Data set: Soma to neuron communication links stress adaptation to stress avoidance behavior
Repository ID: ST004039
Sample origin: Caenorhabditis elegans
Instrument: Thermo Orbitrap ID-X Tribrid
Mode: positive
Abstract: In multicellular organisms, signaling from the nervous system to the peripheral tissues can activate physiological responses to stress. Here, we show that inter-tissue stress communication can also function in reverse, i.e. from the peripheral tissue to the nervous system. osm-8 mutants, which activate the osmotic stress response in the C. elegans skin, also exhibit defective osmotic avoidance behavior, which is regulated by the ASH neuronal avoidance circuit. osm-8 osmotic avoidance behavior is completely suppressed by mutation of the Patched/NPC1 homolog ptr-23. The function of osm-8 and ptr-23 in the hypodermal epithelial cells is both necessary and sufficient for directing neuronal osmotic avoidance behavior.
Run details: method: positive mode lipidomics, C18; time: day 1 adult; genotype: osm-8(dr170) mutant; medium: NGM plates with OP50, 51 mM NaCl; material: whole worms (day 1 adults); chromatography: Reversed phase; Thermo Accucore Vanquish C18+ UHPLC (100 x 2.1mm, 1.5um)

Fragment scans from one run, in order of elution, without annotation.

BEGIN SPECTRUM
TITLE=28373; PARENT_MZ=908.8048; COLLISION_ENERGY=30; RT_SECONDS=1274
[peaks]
95.085 : 668;
100.976 : 906;
102.127 : 622;
147.848 : 398;
241.736 : 421;
553.509 : 419;
589.520 : 488;
590.521 : 731;
603.546 : 419;
611.495 : 573;
612.504 : 999;
618.552 : 804;
626.521 : 743;
639.522 : 608;
640.535 : 905
END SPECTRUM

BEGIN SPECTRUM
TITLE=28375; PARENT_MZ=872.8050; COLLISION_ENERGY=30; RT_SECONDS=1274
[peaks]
97.101 : 999;
123.117 : 811;
287.266 : 700;
518.182 : 704;
598.130 : 734;
629.330 : 719
END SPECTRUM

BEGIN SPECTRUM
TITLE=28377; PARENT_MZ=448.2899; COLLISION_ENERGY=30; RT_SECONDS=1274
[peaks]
73.365 : 202;
86.405 : 213;
88.112 : 999;
185.336 : 233;
190.763 : 229;
272.950 : 190
END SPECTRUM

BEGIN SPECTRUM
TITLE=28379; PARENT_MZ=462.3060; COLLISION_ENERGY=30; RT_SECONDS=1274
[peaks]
52.030 : 197;
56.641 : 198;
59.681 : 217;
60.253 : 242;
69.749 : 202;
88.112 : 999;
89.705 : 184;
102.128 : 535
END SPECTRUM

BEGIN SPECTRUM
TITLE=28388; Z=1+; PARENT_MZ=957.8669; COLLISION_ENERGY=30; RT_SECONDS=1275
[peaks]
485.403 : 999
END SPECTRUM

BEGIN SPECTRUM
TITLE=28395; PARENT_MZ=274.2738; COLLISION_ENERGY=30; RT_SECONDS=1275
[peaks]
94.869 : 105;
107.104 : 104;
259.861 : 120;
274.274 : 999
END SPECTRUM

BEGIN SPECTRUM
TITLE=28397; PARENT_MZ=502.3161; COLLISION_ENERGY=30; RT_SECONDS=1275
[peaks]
69.086 : 100;
88.112 : 999;
102.127 : 210;
151.160 : 99
END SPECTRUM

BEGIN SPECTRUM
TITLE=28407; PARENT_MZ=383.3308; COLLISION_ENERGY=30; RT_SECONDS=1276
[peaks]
51.890 : 164;
64.598 : 144;
115.876 : 153;
180.871 : 173;
383.331 : 999
END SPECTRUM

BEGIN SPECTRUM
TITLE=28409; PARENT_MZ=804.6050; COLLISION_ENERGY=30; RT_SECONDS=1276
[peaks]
133.087 : 896;
184.073 : 869;
260.581 : 999
END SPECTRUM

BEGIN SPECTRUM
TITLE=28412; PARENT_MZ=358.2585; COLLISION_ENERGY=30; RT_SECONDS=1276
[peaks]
88.112 : 999;
102.128 : 990;
285.179 : 380;
322.840 : 400
END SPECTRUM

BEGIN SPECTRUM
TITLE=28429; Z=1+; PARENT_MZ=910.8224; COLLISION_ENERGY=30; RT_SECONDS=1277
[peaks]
97.101 : 255;
121.101 : 327;
145.949 : 254;
546.847 : 309;
562.450 : 284;
591.570 : 999;
611.545 : 387;
625.518 : 630
END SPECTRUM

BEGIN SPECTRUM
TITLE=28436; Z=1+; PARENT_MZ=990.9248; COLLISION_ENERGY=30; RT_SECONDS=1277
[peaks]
104.570 : 869;
181.691 : 788;
194.694 : 816;
234.300 : 999;
442.556 : 959;
560.940 : 981
END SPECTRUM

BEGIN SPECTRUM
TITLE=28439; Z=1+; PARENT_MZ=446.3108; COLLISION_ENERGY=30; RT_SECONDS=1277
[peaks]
68.513 : 244;
76.257 : 235;
88.112 : 999;
98.999 : 240;
102.128 : 588;
242.454 : 262
END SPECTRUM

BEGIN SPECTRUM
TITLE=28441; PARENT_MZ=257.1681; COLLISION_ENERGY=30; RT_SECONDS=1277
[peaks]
88.112 : 110;
165.924 : 95;
257.168 : 999
END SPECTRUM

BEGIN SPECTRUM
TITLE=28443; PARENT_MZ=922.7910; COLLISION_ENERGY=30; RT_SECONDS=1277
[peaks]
102.128 : 156;
354.040 : 38;
639.534 : 50;
735.759 : 40;
798.084 : 41;
864.950 : 49;
922.791 : 999
END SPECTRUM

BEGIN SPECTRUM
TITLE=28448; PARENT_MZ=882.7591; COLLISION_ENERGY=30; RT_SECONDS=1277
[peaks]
109.101 : 182;
353.060 : 135;
594.549 : 194;
882.767 : 999
END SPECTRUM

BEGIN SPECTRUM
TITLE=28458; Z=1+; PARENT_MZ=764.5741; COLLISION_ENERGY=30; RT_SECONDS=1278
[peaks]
100.770 : 16;
102.127 : 999;
259.566 : 18;
300.866 : 21;
469.066 : 28
END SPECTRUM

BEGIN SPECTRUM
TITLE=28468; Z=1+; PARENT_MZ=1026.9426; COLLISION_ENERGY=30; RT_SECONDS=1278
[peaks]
107.363 : 917;
171.683 : 958;
343.083 : 937;
350.966 : 999
END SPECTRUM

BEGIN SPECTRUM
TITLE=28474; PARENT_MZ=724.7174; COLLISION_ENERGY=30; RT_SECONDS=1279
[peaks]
95.085 : 937;
362.935 : 999
END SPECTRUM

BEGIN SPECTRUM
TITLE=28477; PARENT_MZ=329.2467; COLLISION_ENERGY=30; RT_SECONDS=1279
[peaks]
88.112 : 343;
102.128 : 999;
130.132 : 184;
181.948 : 181
END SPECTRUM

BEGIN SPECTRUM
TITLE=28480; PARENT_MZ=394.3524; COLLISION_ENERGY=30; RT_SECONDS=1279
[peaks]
88.112 : 999;
89.059 : 394;
124.992 : 356;
179.135 : 326;
195.122 : 637;
257.179 : 342
END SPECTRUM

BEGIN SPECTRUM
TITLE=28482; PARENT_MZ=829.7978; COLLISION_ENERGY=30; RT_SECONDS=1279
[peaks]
113.024 : 189;
225.220 : 223;
360.205 : 197;
523.470 : 352;
570.543 : 999
END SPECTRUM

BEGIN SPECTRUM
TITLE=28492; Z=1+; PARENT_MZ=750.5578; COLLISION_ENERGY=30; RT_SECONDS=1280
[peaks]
88.112 : 999;
88.913 : 20;
115.069 : 22;
170.067 : 22;
309.756 : 22;
556.599 : 20;
605.221 : 21
END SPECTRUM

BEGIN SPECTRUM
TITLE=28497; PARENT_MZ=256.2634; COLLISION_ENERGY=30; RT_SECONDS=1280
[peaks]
97.085 : 67;
147.885 : 80;
178.223 : 67;
194.009 : 159;
210.771 : 61;
256.264 : 999
END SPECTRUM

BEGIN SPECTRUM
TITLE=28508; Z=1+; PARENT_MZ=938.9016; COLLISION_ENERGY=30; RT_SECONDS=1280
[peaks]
119.775 : 999
END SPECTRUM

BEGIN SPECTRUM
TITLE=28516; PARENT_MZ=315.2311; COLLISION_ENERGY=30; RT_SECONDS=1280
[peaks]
79.994 : 173;
88.112 : 999;
165.064 : 155;
202.051 : 180
END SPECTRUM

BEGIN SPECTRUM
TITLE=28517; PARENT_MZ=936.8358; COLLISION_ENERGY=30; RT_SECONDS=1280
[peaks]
102.127 : 999;
119.946 : 186;
235.224 : 196;
439.844 : 197;
562.221 : 180;
782.168 : 227
END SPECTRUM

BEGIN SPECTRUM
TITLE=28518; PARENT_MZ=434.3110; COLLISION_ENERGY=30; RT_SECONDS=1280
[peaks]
88.112 : 999;
102.128 : 518;
149.024 : 295;
201.853 : 291;
215.169 : 260;
324.897 : 276;
430.141 : 251
END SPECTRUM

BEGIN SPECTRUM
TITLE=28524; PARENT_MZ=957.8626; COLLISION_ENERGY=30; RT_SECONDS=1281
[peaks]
109.101 : 611;
123.116 : 664;
135.116 : 571;
277.757 : 507;
394.749 : 515;
631.566 : 672;
633.587 : 697;
634.586 : 735;
644.573 : 999;
657.597 : 673;
658.588 : 833;
659.601 : 572;
660.599 : 964
END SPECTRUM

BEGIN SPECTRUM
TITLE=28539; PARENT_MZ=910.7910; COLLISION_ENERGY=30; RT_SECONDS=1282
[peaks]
95.150 : 53;
910.792 : 999
END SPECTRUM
